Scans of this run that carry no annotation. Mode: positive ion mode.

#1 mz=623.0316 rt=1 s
++++ [above 70% of base peak]: 540.006, 623.032 | +++ [30-70%]: 477.990, 558.014 | ++ [10-30%]: 393.972, 475.991, 455.986, 413.976, 415.973, 331.952, 541.009 | + [below 10%]: 289.945, 457.981, 351.956, 395.968, 291.938, 329.955, 478.993

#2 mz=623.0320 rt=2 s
++++ [above 70% of base peak]: 540.006, 623.032 | +++ [30-70%]: 477.991, 558.018 | ++ [10-30%]: 393.969, 475.994, 455.986, 413.977, 415.970, 331.953, 541.009 | + [below 10%]: 351.957, 289.941, 287.948, 457.982, 478.989, 395.964, 353.957

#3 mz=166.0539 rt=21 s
++++ [above 70% of base peak]: 120.079, 103.054 | +++ [30-70%]: 95.053 | ++ [10-30%]: 119.050, 123.045 | + [below 10%]: 121.082, 104.056, 104.035, 96.052, 102.047, 124.047, 96.038, 118.059, 130.083, 149.050, 124.092, 95.018, 105.043

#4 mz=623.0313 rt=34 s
++++ [above 70% of base peak]: 540.004, 623.033 | +++ [30-70%]: 477.988, 558.014 | ++ [10-30%]: 455.988, 393.968, 475.994, 413.975, 415.972, 541.010, 331.954 | + [below 10%]: 351.959, 457.986, 291.940, 289.942, 478.986, 395.965, 269.935

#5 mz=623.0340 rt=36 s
++++ [above 70% of base peak]: 623.031, 540.006 | +++ [30-70%]: 477.987, 558.018 | ++ [10-30%]: 475.993, 393.969, 455.986, 413.973, 331.953, 415.972, 541.013 | + [below 10%]: 351.958, 478.992, 457.980, 289.946, 290.931, 329.963, 353.956

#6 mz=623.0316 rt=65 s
++++ [above 70% of base peak]: 623.032, 540.005 | +++ [30-70%]: 477.988, 558.016 | ++ [10-30%]: 455.987, 475.993, 393.968, 331.953, 415.973, 413.975, 541.006 | + [below 10%]: 351.955, 457.978, 289.944, 395.967, 391.976, 559.026, 291.939

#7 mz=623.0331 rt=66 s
++++ [above 70% of base peak]: 540.007, 623.030 | +++ [30-70%]: 477.990, 558.018 | ++ [10-30%]: 475.996, 393.969, 455.987, 415.970, 413.976, 331.953, 351.959 | + [below 10%]: 541.005, 289.940, 457.982, 290.926, 269.939, 353.954, 478.986

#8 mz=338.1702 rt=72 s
++++ [above 70% of base peak]: 338.172, 265.153 | +++ [30-70%]: 120.077 | ++ [10-30%]: 149.025, 168.075, 136.078, 247.145, 221.125, 267.161, 124.087 | + [below 10%]: 320.156, 266.153, 294.183, 247.117, 121.074, 103.050, 166.081, 194.091

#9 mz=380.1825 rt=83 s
++++ [above 70% of base peak]: 120.081 | ++ [10-30%]: 136.078, 166.091, 219.151, 281.100, 200.070 | + [below 10%]: 122.062, 144.067, 197.125, 218.098, 116.065, 189.084, 235.125, 129.107, 141.094, 221.064, 130.039, 353.179

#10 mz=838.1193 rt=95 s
++++ [above 70% of base peak]: 622.030 | +++ [30-70%]: 217.098 | ++ [10-30%]: 144.078, 623.026 | + [below 10%]: 145.083, 624.027, 621.893, 218.103, 622.962, 219.094, 540.030, 539.935, 643.963, 477.889, 238.091, 558.038, 621.817, 364.101

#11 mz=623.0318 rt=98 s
++++ [above 70% of base peak]: 540.006, 623.032 | +++ [30-70%]: 477.991, 558.020 | ++ [10-30%]: 393.967, 455.988, 475.993, 415.972, 541.010, 413.974, 331.954 | + [below 10%]: 351.963, 457.985, 289.942, 373.966, 329.956, 290.925, 291.941

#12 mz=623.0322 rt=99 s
++++ [above 70% of base peak]: 540.006, 623.031 | +++ [30-70%]: 477.990, 558.014 | ++ [10-30%]: 475.993, 393.968, 455.988, 413.975, 331.954, 415.974, 541.013 | + [below 10%]: 351.958, 289.941, 478.987, 559.024, 287.945, 457.986, 269.938

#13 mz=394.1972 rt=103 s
++++ [above 70% of base peak]: 120.079 | +++ [30-70%]: 136.077 | ++ [10-30%]: 219.148, 203.106, 247.123, 220.165, 140.070, 185.088 | + [below 10%]: 130.050, 166.084, 149.024, 231.146, 116.066, 231.109, 148.064, 213.118, 329.172, 214.130

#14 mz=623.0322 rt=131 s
++++ [above 70% of base peak]: 540.007, 623.031 | +++ [30-70%]: 477.989, 558.018 | ++ [10-30%]: 393.970, 475.993, 455.987, 413.977, 415.970, 331.953, 541.005 | + [below 10%]: 351.959, 289.941, 457.978, 478.990, 352.946, 395.966, 287.947

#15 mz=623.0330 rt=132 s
++++ [above 70% of base peak]: 540.007, 623.031 | +++ [30-70%]: 477.989, 558.017 | ++ [10-30%]: 475.993, 393.970, 455.989, 413.978, 415.970, 331.952, 541.010 | + [below 10%]: 351.958, 289.943, 291.937, 457.987, 353.952, 395.966, 478.987

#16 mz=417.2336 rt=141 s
++++ [above 70% of base peak]: 201.124 | +++ [30-70%]: 116.071 | ++ [10-30%]: 187.106, 229.119, 199.180, 173.126, 185.164, 202.126 | + [below 10%]: 183.114, 203.101, 143.118, 159.081, 171.111, 213.164, 229.156, 215.104, 141.101, 171.090

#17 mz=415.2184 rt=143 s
++++ [above 70% of base peak]: 201.122 | ++ [10-30%]: 116.072, 229.117, 202.125, 187.111 | + [below 10%]: 136.063, 183.111, 185.163, 173.125, 162.041, 203.107, 213.160, 129.103, 143.118, 156.105, 215.146, 169.073, 133.064

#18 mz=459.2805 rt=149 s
++++ [above 70% of base peak]: 185.164, 213.157 | +++ [30-70%]: 148.062, 201.130, 215.137, 187.141, 247.128, 227.103 | ++ [10-30%]: 231.100, 247.096, 199.182, 197.128, 116.069, 133.061, 199.143, 171.150, 189.085, 186.167

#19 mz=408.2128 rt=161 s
++++ [above 70% of base peak]: 120.080 | +++ [30-70%]: 323.191, 136.077, 230.139 | ++ [10-30%]: 251.103, 233.163, 212.125, 164.107, 146.062, 148.064, 295.134, 121.084, 196.135 | + [below 10%]: 277.194, 324.203, 191.082, 210.110, 122.060

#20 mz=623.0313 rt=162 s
++++ [above 70% of base peak]: 540.005, 623.032 | +++ [30-70%]: 477.988, 558.018 | ++ [10-30%]: 393.969, 475.995, 455.989, 413.979, 415.971, 541.012 | + [below 10%]: 351.956, 331.955, 289.943, 353.954, 478.976, 291.941, 329.953, 457.980

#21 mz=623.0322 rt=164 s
++++ [above 70% of base peak]: 540.005, 623.033 | +++ [30-70%]: 477.989 | ++ [10-30%]: 558.018, 455.986, 393.967, 475.993, 413.977, 541.015, 415.969, 331.956 | + [below 10%]: 351.959, 457.989, 395.964, 287.945, 353.957, 289.942, 291.941

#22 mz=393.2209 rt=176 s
++++ [above 70% of base peak]: 128.106 | +++ [30-70%]: 136.075 | ++ [10-30%]: 180.102, 230.139, 169.135, 273.178, 120.082, 233.133, 215.138, 309.177, 129.104, 231.171, 235.143, 231.146 | + [below 10%]: 141.102, 249.161, 249.127, 212.125

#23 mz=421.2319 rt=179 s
++++ [above 70% of base peak]: 421.227 | +++ [30-70%]: 321.141, 351.192, 120.080 | ++ [10-30%]: 221.055, 146.979, 392.180, 322.149, 203.039, 319.154, 116.069 | + [below 10%]: 173.130, 213.125, 141.102, 233.168, 136.074, 132.078, 168.070

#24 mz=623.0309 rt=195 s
++++ [above 70% of base peak]: 540.007, 623.031 | +++ [30-70%]: 477.990, 558.017 | ++ [10-30%]: 455.985, 475.995, 393.969, 413.978, 415.969, 541.011, 351.959, 331.954 | + [below 10%]: 457.985, 289.943, 373.969, 559.019, 353.959, 290.932

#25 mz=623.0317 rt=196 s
++++ [above 70% of base peak]: 540.006, 623.032 | +++ [30-70%]: 477.987 | ++ [10-30%]: 558.017, 393.969, 475.993, 455.986, 415.974, 413.977, 541.011, 331.953, 351.961 | + [below 10%]: 289.943, 457.982, 478.988, 291.940, 391.975, 559.025

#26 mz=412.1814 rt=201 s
++++ [above 70% of base peak]: 234.134 | +++ [30-70%]: 280.138 | ++ [10-30%]: 235.138 | + [below 10%]: 164.059, 281.141, 120.079, 152.055, 176.105, 213.068, 267.133, 236.133, 262.129

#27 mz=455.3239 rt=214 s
++++ [above 70% of base peak]: 199.181 | +++ [30-70%]: 227.176 | ++ [10-30%]: 116.070, 185.159, 229.157, 120.077, 144.082, 211.142, 213.158, 136.078, 228.179, 200.180 | + [below 10%]: 297.100, 169.079, 229.135, 213.125, 183.150, 281.125

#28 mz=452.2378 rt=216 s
++++ [above 70% of base peak]: 337.174, 452.234, 319.166 | +++ [30-70%]: 410.189, 379.225, 392.178 | ++ [10-30%]: 291.170, 199.179, 320.169, 366.196, 364.194, 227.175, 348.192, 338.182, 321.183, 393.187, 411.195, 239.120

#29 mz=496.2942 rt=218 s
++++ [above 70% of base peak]: 496.301, 168.076 | ++ [10-30%]: 423.286, 95.060, 288.143, 366.172 | + [below 10%]: 478.289, 169.082, 187.146, 424.276, 120.075, 215.140, 293.206, 110.072, 124.086, 152.057, 452.315, 197.129

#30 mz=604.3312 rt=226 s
++++ [above 70% of base peak]: 217.135, 245.127 | +++ [30-70%]: 120.084 | ++ [10-30%]: 246.133, 233.161, 229.122, 201.124, 218.140, 261.159, 247.131, 473.228, 199.179 | + [below 10%]: 171.072, 230.124, 231.169, 136.079, 227.167, 255.061

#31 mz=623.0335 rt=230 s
++++ [above 70% of base peak]: 623.031, 540.005 | +++ [30-70%]: 477.988, 558.016 | ++ [10-30%]: 393.972, 475.991, 455.987, 413.975, 415.970, 541.008, 331.953 | + [below 10%]: 351.960, 457.985, 353.954, 289.942, 333.947, 478.987, 395.965

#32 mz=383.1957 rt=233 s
++++ [above 70% of base peak]: 169.076 | +++ [30-70%]: 383.193 | ++ [10-30%]: 170.078 | + [below 10%]: 133.101, 365.184, 169.012

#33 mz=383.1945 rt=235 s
++++ [above 70% of base peak]: 169.075 | +++ [30-70%]: 383.189 | ++ [10-30%]: 120.077, 170.075 | + [below 10%]: 169.041, 173.108, 209.130, 223.145, 365.186, 169.020, 133.063, 381.183, 147.082, 161.127, 381.233, 239.068, 169.128, 195.144

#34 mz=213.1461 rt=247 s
++++ [above 70% of base peak]: 167.995 | ++ [10-30%]: 165.977, 194.007 | + [below 10%]: 168.997, 135.017, 136.021, 109.012, 169.987, 108.001, 167.950, 188.025, 195.008, 133.033, 157.956, 185.078, 129.069, 166.123, 187.120

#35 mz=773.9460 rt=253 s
++++ [above 70% of base peak]: 462.266 | +++ [30-70%]: 480.276, 463.269 | ++ [10-30%]: 498.286, 337.251, 481.280, 516.297 | + [below 10%]: 464.268, 499.290, 338.255, 482.276, 517.299, 319.241, 500.290, 465.268, 126.021, 208.064, 227.144

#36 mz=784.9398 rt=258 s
++++ [above 70% of base peak]: 462.265, 538.278 | +++ [30-70%]: 480.277, 463.269 | ++ [10-30%]: 539.285, 520.263, 337.250, 498.288, 184.074 | + [below 10%]: 502.260, 540.283, 481.270, 464.265, 521.269, 338.255, 413.267, 499.290, 395.254

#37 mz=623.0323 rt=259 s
++++ [above 70% of base peak]: 540.006, 623.032 | +++ [30-70%]: 477.987, 558.019 | ++ [10-30%]: 475.993, 393.970, 455.989, 413.975, 415.971, 541.009, 331.951 | + [below 10%]: 351.960, 289.941, 478.990, 353.960, 457.984, 291.936, 329.959

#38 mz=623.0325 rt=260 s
++++ [above 70% of base peak]: 623.034, 540.007 | +++ [30-70%]: 477.989, 558.015 | ++ [10-30%]: 393.969, 455.987, 475.997, 415.974, 541.010, 413.976 | + [below 10%]: 331.955, 351.963, 289.945, 287.948, 457.983, 373.968, 395.973, 353.954

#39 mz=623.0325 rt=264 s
++++ [above 70% of base peak]: 623.032, 540.006 | +++ [30-70%]: 477.990, 558.018 | ++ [10-30%]: 393.969, 475.992, 455.987, 413.977, 415.974, 541.010, 331.953 | + [below 10%]: 351.961, 289.943, 457.983, 478.983, 329.959, 269.940, 291.942

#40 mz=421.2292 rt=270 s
++++ [above 70% of base peak]: 421.227 | +++ [30-70%]: 321.140, 221.055, 146.980 | ++ [10-30%]: 203.047, 152.058, 157.105, 236.128 | + [below 10%]: 185.137, 251.133, 146.956, 149.023, 322.154, 197.130, 246.143, 323.155, 202.091, 141.092

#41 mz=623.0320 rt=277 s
++++ [above 70% of base peak]: 540.005, 623.032 | +++ [30-70%]: 477.989, 558.017 | ++ [10-30%]: 475.994, 393.968, 455.988, 413.976, 415.973, 541.009, 331.953 | + [below 10%]: 351.959, 457.983, 289.942, 287.950, 478.984, 353.956, 290.928

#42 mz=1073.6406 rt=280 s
++++ [above 70% of base peak]: 520.308 | +++ [30-70%]: 538.319 | ++ [10-30%]: 521.313, 539.321, 556.330 | + [below 10%]: 522.311, 464.281, 540.319, 557.329, 574.344, 502.298, 465.285, 523.313, 253.196, 558.335, 541.321, 575.348, 503.301

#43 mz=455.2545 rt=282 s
++++ [above 70% of base peak]: 169.076 | +++ [30-70%]: 455.252 | ++ [10-30%]: 170.077, 413.204 | + [below 10%]: 298.248, 173.135, 255.209, 415.187, 298.220, 118.046, 267.129, 164.103, 251.180, 299.196, 325.208, 185.075, 126.027, 115.084

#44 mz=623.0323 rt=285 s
++++ [above 70% of base peak]: 540.006, 623.032 | +++ [30-70%]: 477.988, 558.017 | ++ [10-30%]: 393.970, 475.994, 455.987, 413.976, 415.970, 541.008, 331.954 | + [below 10%]: 351.961, 457.980, 289.943, 478.995, 291.938, 373.964, 353.955

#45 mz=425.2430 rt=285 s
++++ [above 70% of base peak]: 169.076 | +++ [30-70%]: 425.242, 383.196 | ++ [10-30%]: 170.079 | + [below 10%]: 384.195, 133.102, 161.097, 151.109, 385.203, 383.091, 105.073, 179.107

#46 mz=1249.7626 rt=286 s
++++ [above 70% of base peak]: 500.304 | +++ [30-70%]: 464.280, 482.294, 501.306, 999.612 | ++ [10-30%]: 1000.613, 465.288, 502.306, 1001.611, 483.296 | + [below 10%]: 556.328, 466.282, 500.204, 1002.615, 538.309, 578.307, 484.271, 484.296

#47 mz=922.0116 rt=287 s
++++ [above 70% of base peak]: 922.013 | ++ [10-30%]: 502.297 | + [below 10%]: 594.277, 503.296, 578.319, 502.241, 520.308, 538.313, 789.976, 520.269, 377.280, 521.316, 594.205, 560.305, 378.294, 542.299, 677.848, 556.349

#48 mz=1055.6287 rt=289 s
++++ [above 70% of base peak]: 502.297 | +++ [30-70%]: 538.317, 520.307, 503.302, 556.329 | ++ [10-30%]: 539.321, 521.310, 504.301, 557.332 | + [below 10%]: 377.282, 267.211, 540.318, 349.288, 522.302, 556.242, 558.332, 378.286, 464.282

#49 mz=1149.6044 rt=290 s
++++ [above 70% of base peak]: 594.277 | +++ [30-70%]: 595.281 | ++ [10-30%]: 578.308, 596.283, 1149.606 | + [below 10%]: 600.289, 576.274, 502.302, 556.337, 579.303, 1131.613, 540.247, 1041.537, 538.330, 520.305, 597.281, 598.280, 594.129

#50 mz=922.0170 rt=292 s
++++ [above 70% of base peak]: 922.014 | ++ [10-30%]: 594.278, 596.289 | + [below 10%]: 578.308, 595.265, 602.297, 527.289, 504.286, 580.296, 579.295, 411.269, 542.286, 505.239, 353.234, 505.320, 592.257, 789.978, 385.306

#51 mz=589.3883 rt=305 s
++++ [above 70% of base peak]: 518.328 | ++ [10-30%]: 393.311, 264.123, 519.336, 253.196, 520.335, 536.335, 394.311 | + [below 10%]: 281.224, 159.114, 213.162, 145.101, 227.183, 123.115, 199.149, 537.337, 367.251, 538.305

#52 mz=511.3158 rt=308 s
++++ [above 70% of base peak]: 169.077 | +++ [30-70%]: 511.315 | ++ [10-30%]: 211.132, 170.078 | + [below 10%]: 193.125, 175.115, 509.308, 194.130, 147.117, 213.163, 443.322, 157.104, 121.106, 119.085, 255.213, 203.130, 139.102, 212.138

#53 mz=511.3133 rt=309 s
++++ [above 70% of base peak]: 169.076 | +++ [30-70%]: 511.315 | ++ [10-30%]: 170.080 | + [below 10%]: 157.125, 509.300, 227.181, 139.110, 455.319, 173.118, 255.212, 109.103, 253.196, 159.115, 193.120, 121.098, 131.086, 211.135, 395.330

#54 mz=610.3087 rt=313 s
++++ [above 70% of base peak]: 610.309 | + [below 10%]: 592.297, 593.294, 540.312, 608.272, 574.294, 594.252, 213.135, 607.381, 148.004, 594.309, 557.292, 532.298, 558.325, 607.361, 556.267, 367.257, 577.327

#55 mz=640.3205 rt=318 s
++++ [above 70% of base peak]: 640.317 | + [below 10%]: 612.319, 622.306, 638.477, 586.247, 588.310, 623.300, 638.342, 594.288, 528.288, 422.233, 285.079, 152.046, 184.059, 184.076, 622.367, 173.105, 193.105

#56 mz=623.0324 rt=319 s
++++ [above 70% of base peak]: 540.006, 623.034 | +++ [30-70%]: 477.989, 558.014 | ++ [10-30%]: 393.971, 475.995, 570.318, 455.985, 415.973, 413.975, 331.953, 148.004, 541.012, 588.336 | + [below 10%]: 289.945, 457.986, 571.324, 351.959

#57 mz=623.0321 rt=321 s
++++ [above 70% of base peak]: 623.032, 540.006 | +++ [30-70%]: 477.988 | ++ [10-30%]: 558.016, 475.992, 455.992, 393.973, 415.972, 541.014, 413.976, 331.954 | + [below 10%]: 351.960, 395.973, 570.317, 457.987, 416.961, 289.941, 478.988

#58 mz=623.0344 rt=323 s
++++ [above 70% of base peak]: 540.006, 623.032 | +++ [30-70%]: 477.991, 558.019 | ++ [10-30%]: 475.997, 393.969, 455.989, 415.974, 413.970, 331.956, 541.007 | + [below 10%]: 351.963, 289.945, 457.981, 291.939, 559.020, 570.323, 395.969

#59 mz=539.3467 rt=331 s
++++ [above 70% of base peak]: 169.076 | +++ [30-70%]: 539.344 | ++ [10-30%]: 441.333, 170.079 | + [below 10%]: 173.118, 211.134, 459.342, 442.333, 155.105, 109.101, 497.305, 193.120, 175.110, 537.330, 537.263, 293.212, 498.308, 157.120

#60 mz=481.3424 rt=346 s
++++ [above 70% of base peak]: 169.075 | ++ [10-30%]: 481.343, 170.080 | + [below 10%]: 140.071, 95.087, 293.200, 107.048, 479.268, 305.203, 198.129, 175.143, 216.975, 270.039, 214.155, 299.063, 120.000, 135.111, 225.166

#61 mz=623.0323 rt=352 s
++++ [above 70% of base peak]: 540.005, 623.030 | +++ [30-70%]: 477.987, 558.016 | ++ [10-30%]: 455.989, 475.993, 393.972, 413.974, 331.954, 541.009, 415.972, 351.960 | + [below 10%]: 478.992, 457.978, 287.948, 289.943, 329.958, 559.028

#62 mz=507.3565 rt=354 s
++++ [above 70% of base peak]: 169.076 | +++ [30-70%]: 507.357 | ++ [10-30%]: 170.078 | + [below 10%]: 184.072, 465.310, 466.315, 104.103, 121.101, 459.254, 135.121, 175.152, 171.075, 465.226, 281.164, 177.171, 496.349, 489.225, 359.186

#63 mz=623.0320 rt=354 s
++++ [above 70% of base peak]: 540.005, 623.031 | +++ [30-70%]: 477.990, 558.018 | ++ [10-30%]: 393.970, 475.991, 455.988, 541.007, 331.948, 413.962, 415.967 | + [below 10%]: 269.936, 457.984, 478.989, 351.962, 349.970, 559.008, 353.956

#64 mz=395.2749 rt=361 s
++++ [above 70% of base peak]: 395.273 | +++ [30-70%]: 393.259 | ++ [10-30%]: 353.229, 351.215 | + [below 10%]: 351.188, 184.075, 134.998, 169.072, 335.184, 121.098, 353.147, 129.067, 336.244, 144.047, 273.188, 183.119, 97.069, 163.012

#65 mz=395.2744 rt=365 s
++++ [above 70% of base peak]: 395.274 | ++ [10-30%]: 353.220, 393.260, 393.226, 335.189 | + [below 10%]: 184.074, 353.148, 351.218, 351.189, 352.230, 354.208, 107.092, 133.103, 331.215, 98.983, 159.114, 212.106, 264.219

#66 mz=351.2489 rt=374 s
++++ [above 70% of base peak]: 349.234 | +++ [30-70%]: 205.121 | ++ [10-30%]: 351.248, 259.159, 139.075, 153.091, 259.128 | + [below 10%]: 175.111, 273.187, 219.141, 291.194, 331.193, 205.094, 121.095, 191.108, 245.175, 193.120, 247.202

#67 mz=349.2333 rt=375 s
++++ [above 70% of base peak]: 349.235 | ++ [10-30%]: 163.076, 191.106, 205.126, 177.096, 289.176 | + [below 10%]: 209.106, 207.098, 180.139, 261.190, 125.096, 192.111, 308.273, 151.117, 333.235, 179.108, 222.121, 245.184

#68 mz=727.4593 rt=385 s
++++ [above 70% of base peak]: 727.460 | + [below 10%]: 184.073, 291.227, 292.236, 104.110, 133.084, 487.291, 248.213, 725.459, 166.091, 247.202

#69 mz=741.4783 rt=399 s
++++ [above 70% of base peak]: 741.477 | + [below 10%]: 184.073, 421.232, 377.259, 375.247, 305.247, 169.075, 738.534, 185.073, 293.211, 341.308, 377.211, 739.490, 310.137, 113.095, 603.531, 737.474, 391.227

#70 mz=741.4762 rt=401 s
++++ [above 70% of base peak]: 741.476 | + [below 10%]: 184.074, 377.261, 739.524, 421.226, 739.460, 389.257, 306.254, 373.222, 261.225, 185.078, 363.302, 305.236, 379.284, 386.226, 378.284, 408.241, 189.117

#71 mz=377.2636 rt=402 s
++++ [above 70% of base peak]: 377.266 | +++ [30-70%]: 335.220 | ++ [10-30%]: 375.253 | + [below 10%]: 368.359, 336.225, 337.236, 317.217, 335.168, 221.053, 203.116, 238.149, 337.184, 119.064, 177.124, 156.165, 192.115, 115.102, 335.110

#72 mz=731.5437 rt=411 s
++++ [above 70% of base peak]: 377.264 | +++ [30-70%]: 184.073 | ++ [10-30%]: 378.267 | + [below 10%]: 379.275, 381.292, 375.249, 335.226, 421.235, 185.075, 373.234

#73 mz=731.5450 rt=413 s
++++ [above 70% of base peak]: 377.264 | +++ [30-70%]: 184.073 | ++ [10-30%]: 378.266 | + [below 10%]: 421.233, 379.277, 185.077, 381.295, 375.254, 125.002, 373.234, 728.441, 237.141, 374.235, 184.008

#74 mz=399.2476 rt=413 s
++++ [above 70% of base peak]: 339.211, 184.071 | +++ [30-70%]: 331.209, 124.997, 163.014, 199.074, 311.294, 313.200, 357.210 | ++ [10-30%]: 317.178, 98.980, 130.037, 358.232, 354.364, 295.195, 335.168, 340.214, 264.239

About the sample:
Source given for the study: animalia
Instrument: maXis
Preparation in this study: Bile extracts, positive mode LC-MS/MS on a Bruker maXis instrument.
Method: positive mode LC-MS/MS, maXis
Material: bile
Dataset: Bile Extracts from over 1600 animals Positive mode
